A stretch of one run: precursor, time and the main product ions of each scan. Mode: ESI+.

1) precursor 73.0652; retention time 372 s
m/z	相対強度
54.9347	708
55.0549	1914
56.0500	1476
64.5952	836
68.7043	662
73.0653	10000

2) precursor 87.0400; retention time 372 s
m/z	相対強度
56.9652	1202
59.0496	2534
69.0707	1155
70.0656	10000

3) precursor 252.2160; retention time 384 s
m/z	相対強度
59.0497	6187
73.0652	3047
101.0595	1505
113.9638	5176
120.0568	1458
149.0228	10000
150.0265	1605

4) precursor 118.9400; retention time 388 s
m/z	相対強度
56.9428	205
72.9376	1172
77.0233	196
78.9975	353
90.9479	922
91.0545	10000
92.0581	247
97.0079	201
100.1121	282
118.9435	276

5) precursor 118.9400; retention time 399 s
m/z	相対強度
56.9430	181
72.9376	725
78.9976	349
90.9479	624
91.0545	10000
97.0075	237
100.0758	179
100.1122	250
102.0132	376
118.9429	247

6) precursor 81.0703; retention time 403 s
m/z	相対強度
79.0548	7671
81.0703	10000

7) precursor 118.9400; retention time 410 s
m/z	相対強度
56.9427	250
57.0706	244
72.9376	1207
77.0234	190
78.9976	339
90.9479	577
91.0545	10000
97.0079	258
102.0133	257
118.9431	272

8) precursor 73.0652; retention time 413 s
m/z	相対強度
58.1244	1349
59.4168	1416
62.9340	1350
71.2719	1718
73.0653	10000

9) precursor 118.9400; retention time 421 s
m/z	相対強度
72.9375	617
77.0235	291
78.9975	718
90.9481	274
91.0545	10000
92.0576	172
95.0339	173
97.0079	303
100.1123	279
102.0131	638

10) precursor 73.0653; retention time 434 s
m/z	相対強度
53.4170	1248
55.0549	2036
59.2449	1017
59.8367	993
62.2651	1003
65.3538	1273
73.0653	10000

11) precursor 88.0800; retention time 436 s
m/z	相対強度
53.0816	266
70.0657	2551
72.0449	1570
88.0760	10000

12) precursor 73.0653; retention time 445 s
m/z	相対強度
50.3536	1081
53.7925	1362
54.0850	1159
57.4782	1351
73.0652	10000

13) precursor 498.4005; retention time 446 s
m/z	相対強度
114.0917	836
137.0595	4443
209.1647	1190
271.0960	3516
314.9562	814
322.2477	3271
435.3322	10000
436.3372	1393
453.3441	5410
454.3471	818

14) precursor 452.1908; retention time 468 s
m/z	相対強度
137.0596	527
151.0752	423
167.0699	2739
181.0498	227
273.0749	864
285.1116	131
316.1294	10000
317.1327	1321
328.1310	122
345.1319	495

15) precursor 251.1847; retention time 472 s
m/z	相対強度
59.0498	3911
90.0239	379
98.9844	1052
101.0597	1797
120.0570	589
149.0228	10000
162.0988	362
177.0543	500
194.9411	348
205.0495	1305

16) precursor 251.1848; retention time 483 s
m/z	相対強度
59.0498	4675
95.0860	258
98.9844	911
101.0602	1126
120.0571	743
149.0230	10000
177.0548	740
194.9411	373
205.0864	271
233.1906	328

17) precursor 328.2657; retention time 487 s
m/z	相対強度
75.0266	2825
93.0370	505
98.9844	10000
114.0916	451
137.0593	264
211.0746	1149
250.2446	284
253.0850	285
268.2619	2612
286.2192	298

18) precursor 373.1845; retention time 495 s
m/z	相対強度
101.0605	5695
111.0441	4985
113.9361	5947
137.0595	9236
151.0392	9359
167.0707	4710
187.0970	7291
237.1009	6567
255.2319	10000
284.0705	5264

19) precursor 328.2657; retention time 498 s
m/z	相対強度
75.0266	7310
76.0809	192
93.0369	2595
98.9844	10000
106.8669	208
114.0914	421
117.0734	1917
137.0598	401
268.2612	260
304.2283	886

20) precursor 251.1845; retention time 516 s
m/z	相対強度
59.0498	4177
88.0760	312
90.0238	298
98.9845	1135
101.0599	1265
109.1009	278
113.8434	274
149.0228	10000
177.0546	321
194.9405	480

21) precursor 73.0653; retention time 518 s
m/z	相対強度
50.6394	802
53.1337	812
56.0500	753
59.4052	732
70.8860	933
73.0652	10000

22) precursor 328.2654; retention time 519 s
m/z	相対強度
75.0266	10000
76.0261	356
93.0369	3767
98.9844	4365
100.1125	152
117.0730	2126
242.2293	144
286.2189	1052
304.2287	1583
305.2321	366

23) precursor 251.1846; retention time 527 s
m/z	相対強度
59.0498	5679
95.0857	339
98.9845	450
101.0600	1635
137.0957	416
149.0229	10000
150.0267	369
162.8334	358
173.1456	320
177.0555	411

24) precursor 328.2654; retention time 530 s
m/z	相対強度
75.0266	10000
76.0260	169
93.0370	3889
94.0420	106
98.9843	3220
117.0730	2023
242.2299	240
286.2189	1185
304.2294	1747
305.2319	162

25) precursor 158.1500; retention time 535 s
m/z	相対強度
55.9349	255
76.9336	171
95.0857	403
96.9609	298
102.0916	2598
114.9713	259
117.9598	1683
128.9513	220
135.9453	265
158.1536	10000

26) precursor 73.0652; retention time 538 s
m/z	相対強度
56.0501	777
65.2583	673
73.0654	10000

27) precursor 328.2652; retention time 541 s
m/z	相対強度
75.0266	10000
76.0260	292
93.0369	3464
98.9843	3633
117.0729	1877
242.2289	326
286.2188	1288
304.2290	1720
305.2327	156

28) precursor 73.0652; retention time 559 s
m/z	相対強度
53.6872	1986
54.2634	2280
56.0501	2051
57.4626	1986
58.8619	1780
73.0654	10000

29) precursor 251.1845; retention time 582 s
m/z	相対強度
59.0498	5215
83.0498	380
87.0447	338
90.0235	355
95.0862	368
98.9845	1816
101.0601	1747
137.0962	401
149.0230	10000
191.1786	324

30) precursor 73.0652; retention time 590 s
m/z	相対強度
51.2270	876
51.5002	756
60.1230	714
61.1098	854
66.1747	829
73.0653	10000

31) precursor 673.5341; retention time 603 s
m/z	相対強度
72.9189	120
75.0265	10000
93.0368	2698
117.0729	4001
286.2197	1489
304.2296	2172
328.2649	996
350.7373	143
360.2364	259
463.5243	186

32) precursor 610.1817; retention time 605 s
m/z	相対強度
73.0473	8584
91.0578	5098
149.0450	2874
221.0842	4727
239.0940	4924
268.9785	3394
285.0086	9971
299.0608	6011
355.0685	10000
356.0697	1581

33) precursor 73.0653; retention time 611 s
m/z	相対強度
53.9556	1377
60.1407	1560
63.1283	1600
63.8680	1650
73.0653	10000

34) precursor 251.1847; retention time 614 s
m/z	相対強度
59.0497	8125
79.9445	523
90.0245	922
98.9843	1226
101.0598	1946
149.0229	10000
150.0273	612
177.0544	755

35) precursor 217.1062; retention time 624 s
m/z	相対強度
55.0550	534
69.0704	4819
83.0496	1780
89.0602	604
101.0600	728
111.0443	4170
111.1170	2932
155.0698	8628
173.0803	9199
217.1048	10000

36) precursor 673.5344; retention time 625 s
m/z	相対強度
75.0266	10000
93.0370	2605
117.0729	3896
286.2190	1307
287.2213	127
304.2294	2290
305.2314	132
328.2648	1106
329.2675	194
360.2375	314

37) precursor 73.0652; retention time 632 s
m/z	相対強度
50.6373	1375
59.9387	1238
73.0652	10000

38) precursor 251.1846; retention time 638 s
m/z	相対強度
59.0498	5879
90.0202	353
98.9839	597
101.0599	1730
113.9374	460
127.1629	491
149.0229	10000
194.9401	414
210.8889	450

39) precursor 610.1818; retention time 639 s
m/z	相対強度
73.0473	9043
91.0577	4060
149.0444	2805
221.0839	4949
239.0941	4106
268.9776	3862
281.0511	2247
285.0091	8120
299.0608	5537
355.0682	10000

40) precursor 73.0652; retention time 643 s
m/z	相対強度
53.4160	1354
54.0827	1514
54.5276	1327
59.5641	1337
67.1904	1310
73.0653	10000

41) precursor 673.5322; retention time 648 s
m/z	相対強度
75.0266	10000
89.0600	728
93.0368	2908
117.0729	3809
133.0858	141
286.2186	1212
304.2290	2175
305.2332	153
328.2658	998
360.2372	205

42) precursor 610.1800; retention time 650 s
m/z	相対強度
73.0473	10000
91.0576	4551
149.0444	3862
221.0837	4778
239.0939	5132
268.9774	4446
281.0504	2401
285.0086	9722
299.0607	5381
355.0679	9458

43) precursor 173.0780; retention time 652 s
m/z	相対強度
100.1122	826
109.1013	2661
147.8688	612
173.0780	10000

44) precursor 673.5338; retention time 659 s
m/z	相対強度
75.0265	10000
76.0259	142
93.0368	3032
117.0729	4092
267.1223	159
286.2185	1309
304.2288	2306
323.1840	431
328.2647	1174
360.2378	338

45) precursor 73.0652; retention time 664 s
m/z	相対強度
53.2201	1353
53.3147	1569
56.4917	1359
69.0274	1614
69.5377	1930
73.0652	10000

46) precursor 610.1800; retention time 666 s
m/z	相対強度
73.0473	9385
91.0577	3613
149.0446	3684
221.0837	4719
239.0940	4871
268.9774	4014
281.0501	1880
285.0087	7861
299.0602	5044
355.0679	10000

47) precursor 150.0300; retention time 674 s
m/z	相対強度
59.0498	3435
72.9195	602
73.0653	6113
74.0689	606
122.0320	651
150.0261	10000

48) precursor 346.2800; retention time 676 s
m/z	相対強度
75.0265	10000
76.0262	143
93.0369	2844
117.0730	2866
230.2110	442
260.2411	302
286.2186	5425
287.2210	875
304.2292	7739
305.2314	979

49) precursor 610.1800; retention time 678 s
m/z	相対強度
73.0473	9204
91.0577	3901
149.0446	2869
221.0839	4656
239.0941	4766
268.9781	3418
281.0492	2209
285.0087	8369
299.0605	4863
355.0679	10000

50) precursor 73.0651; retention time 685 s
m/z	相対強度
51.4967	3145
59.7165	3464
64.0081	3645
65.0876	3572
73.0654	10000

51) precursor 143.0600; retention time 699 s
m/z	相対強度
69.0453	5469
72.9191	404
75.0267	2386
90.0233	436
113.9351	479
143.0632	10000

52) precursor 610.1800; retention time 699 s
m/z	相対強度
73.0473	9404
91.0578	4163
149.0443	3682
221.0836	4700
239.0943	4871
268.9782	4148
285.0088	10000
299.0603	5596
355.0677	9624
356.0702	2194

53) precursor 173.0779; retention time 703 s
m/z	相対強度
54.0255	412
54.0505	523
113.9302	486
126.1268	542
131.0851	1028
148.8134	598
162.0126	701
173.0776	10000

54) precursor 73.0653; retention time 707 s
m/z	相対強度
63.7057	1998
65.7570	2223
73.0653	10000

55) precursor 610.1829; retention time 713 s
m/z	相対強度
73.0473	8555
91.0577	3752
149.0448	3835
221.0833	5459
239.0941	4648
268.9772	4744
281.0520	2896
285.0096	10000
299.0604	6660
355.0686	8550

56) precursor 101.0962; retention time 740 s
m/z	相対強度
59.0610	10000
73.5760	3394
74.0970	5610
80.1654	3757
98.4360	4165

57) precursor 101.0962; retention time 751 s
m/z	相対強度
58.0658	3418
59.0610	10000
74.0969	4519
99.0143	2385

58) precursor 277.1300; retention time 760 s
m/z	相対強度
66.9863	289
104.8760	360
114.0916	383
115.0391	2080
115.8780	353
116.1421	311
129.0183	1458
133.0494	718
157.0490	10000

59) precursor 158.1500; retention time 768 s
m/z	相対強度
102.0915	1598
158.1537	10000

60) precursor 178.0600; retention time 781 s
m/z	相対強度
55.9356	393
59.0498	7085
72.9188	512
149.0228	10000
150.0264	6318
152.0663	548

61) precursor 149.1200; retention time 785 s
m/z	相対強度
59.0497	1959
73.0614	1615
73.0653	10000
90.0219	2245
118.8735	1673
121.0283	7219

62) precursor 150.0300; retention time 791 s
m/z	相対強度
59.0498	6096
73.0652	10000
89.0603	3485

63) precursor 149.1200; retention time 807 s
m/z	相対強度
59.0497	3857
65.0389	412
67.9613	298
72.9186	452
73.0653	10000
93.0336	513
113.9396	488
121.0283	7568

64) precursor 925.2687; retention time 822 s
m/z	相対強度
73.0473	8164
91.0576	3215
149.0445	3025
268.9772	3110
285.0088	8491
299.0607	6040
341.0155	2893
355.0680	10000
356.0686	2778
359.0266	7964

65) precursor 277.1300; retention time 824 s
m/z	相対強度
88.9995	316
101.9552	322
105.0181	301
115.0392	1393
115.8723	344
129.0184	1599
133.0497	609
150.8152	381
157.0493	10000
253.7702	339

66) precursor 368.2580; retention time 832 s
m/z	相対強度
87.0043	464
90.0248	422
368.2576	10000

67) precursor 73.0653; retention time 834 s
m/z	相対強度
50.6363	1328
52.0475	1234
53.4154	1371
54.4614	1583
55.0546	1218
63.6305	1392
65.5612	1366
73.0653	10000

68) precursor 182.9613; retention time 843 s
m/z	相対強度
69.0453	4963
75.0266	5068
93.0369	1897
98.9616	233
99.9694	1327
114.9563	213
117.9799	1320
143.0632	10000
167.0994	9414
169.0793	782

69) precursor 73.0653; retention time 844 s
m/z	相対強度
51.1752	2073
53.4005	1721
53.4787	1760
57.7638	1788
60.2495	1859
60.2632	2334
60.8353	1755
67.6491	2006
71.2404	1874
73.0653	10000

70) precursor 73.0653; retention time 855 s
m/z	相対強度
53.6942	791
55.0550	1134
56.0499	1503
59.3906	933
73.0652	10000

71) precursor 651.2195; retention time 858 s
m/z	相対強度
112.0502	633
113.9386	694
178.9259	674
184.9640	652
187.1016	670
226.9404	842
244.1357	713
335.1667	4097
415.1333	2810
471.1589	10000

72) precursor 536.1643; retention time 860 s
m/z	相対強度
149.0451	3455
167.0550	1256
235.1270	720
281.0513	4180
299.0604	10000
300.0628	1215
344.9749	2563
381.8008	839
513.3674	721
521.6381	915

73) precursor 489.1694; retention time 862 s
m/z	相対強度
226.9397	5723
333.1502	1691
335.1652	10000
336.1674	1539
403.1243	1766
415.1325	7891
421.1342	960
469.1449	1671
471.1599	6533
472.1632	1818

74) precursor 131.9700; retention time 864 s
m/z	相対強度
72.9376	10000
73.0653	383
88.0046	5835
89.0023	2448
90.9480	2637
97.0097	2791
98.0074	1208
113.9637	8193
115.9641	4934
117.9595	1869

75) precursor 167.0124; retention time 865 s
m/z	相対強度
73.0653	1837
84.9379	776
84.9601	10000
85.9457	1094
111.0206	757
125.9640	2028
125.9859	705
126.9562	1075
126.9718	4023
149.0232	1798

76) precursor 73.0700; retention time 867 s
m/z	相対強度
51.4963	9224
63.6150	10000

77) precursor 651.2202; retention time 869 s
m/z	相対強度
72.9182	597
107.0594	598
226.9392	1161
255.9093	677
333.1482	704
335.1641	4087
415.1351	1103
469.1397	2144
471.1572	10000
472.1620	1084

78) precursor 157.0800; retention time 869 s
m/z	相対強度
69.0704	837
74.9380	2103
92.9483	494
97.0648	557
106.9919	765
111.9683	2852
113.9634	750
115.9639	10000
133.9743	593
157.0833	1333

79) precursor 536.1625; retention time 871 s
m/z	相対強度
73.0473	1726
149.0446	5430
167.0555	3010
239.0947	790
278.7402	969
281.0508	6597
299.0602	10000
300.0618	1404
344.9758	3269
359.0283	801

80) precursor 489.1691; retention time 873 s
m/z	相対強度
226.9390	5723
244.9497	1030
291.6819	939
333.1499	1294
335.1655	10000
336.1700	845
415.1319	7583
421.1334	845
471.1593	8228
472.1656	873

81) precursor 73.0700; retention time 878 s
m/z	相対強度
50.6375	9488
53.6655	9464
60.2466	9120
60.2613	10000
65.6732	9144

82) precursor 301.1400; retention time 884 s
m/z	相対強度
206.8872	3420
208.8820	3833
218.8667	3650
219.8984	701
224.8988	2041
226.8924	1825
236.8777	10000
237.9085	2603
254.8871	3813
301.1409	959

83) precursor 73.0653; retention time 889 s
m/z	相対強度
63.2715	947
70.2542	904
73.0653	10000

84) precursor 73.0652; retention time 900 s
m/z	相対強度
56.0504	1462
73.0652	10000

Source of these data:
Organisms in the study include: Bacteria, Fungi
Instrument: Q Exactive Plus
Sample: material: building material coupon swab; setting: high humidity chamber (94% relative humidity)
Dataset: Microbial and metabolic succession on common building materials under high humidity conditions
